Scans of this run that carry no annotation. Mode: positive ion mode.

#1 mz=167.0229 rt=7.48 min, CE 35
62.981 -> I=100
45.033 -> I=100
89.059 -> I=39
59.979 -> I=26
49.053 -> I=25

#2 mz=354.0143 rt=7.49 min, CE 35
189.005 -> I=100
190.008 -> I=54
272.011 -> I=8
187.999 -> I=7

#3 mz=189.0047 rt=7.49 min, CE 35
62.982 -> I=100
82.083 -> I=54
107.087 -> I=50
66.038 -> I=47

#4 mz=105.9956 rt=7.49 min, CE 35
70.065 -> I=100
88.075 -> I=85
45.033 -> I=68
44.049 -> I=63
54.957 -> I=43
44.991 -> I=36

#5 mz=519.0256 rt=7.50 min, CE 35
355.020 -> I=100
189.005 -> I=82
128.953 -> I=13
271.008 -> I=11
191.009 -> I=9
273.012 -> I=8
437.023 -> I=7
294.969 -> I=4
190.008 -> I=4

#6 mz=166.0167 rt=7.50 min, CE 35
120.080 -> I=100
124.087 -> I=60
66.026 -> I=45
40.026 -> I=44
68.922 -> I=40
47.979 -> I=39
70.944 -> I=38
40.059 -> I=33

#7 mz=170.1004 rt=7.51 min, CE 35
170.100 -> I=100
111.091 -> I=49
128.953 -> I=42
70.065 -> I=42
68.049 -> I=31
62.982 -> I=21
41.038 -> I=14
89.103 -> I=14
54.946 -> I=13

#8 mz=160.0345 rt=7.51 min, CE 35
160.034 -> I=100
54.894 -> I=35
91.897 -> I=33
124.833 -> I=28

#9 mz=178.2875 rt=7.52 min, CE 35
91.054 -> I=100
68.047 -> I=37
91.058 -> I=35
89.001 -> I=34
61.996 -> I=32

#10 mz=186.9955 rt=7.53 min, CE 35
62.982 -> I=100
148.034 -> I=91
95.874 -> I=78
156.138 -> I=66
51.011 -> I=59

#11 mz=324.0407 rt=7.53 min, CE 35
160.034 -> I=100

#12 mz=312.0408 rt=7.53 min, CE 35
148.034 -> I=100

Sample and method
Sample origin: Homo sapiens
MS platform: Thermo Orbitrap Fusion Lumos Tribrid
Run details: method: HILIC positive; time: day 28 after CAR T infusion; clinical group: leukemia, long-term responder to CD19 CAR T therapy; treatment: CD19 CAR T cell therapy; material: bone marrow serum; outcome: Long-term responders
Project: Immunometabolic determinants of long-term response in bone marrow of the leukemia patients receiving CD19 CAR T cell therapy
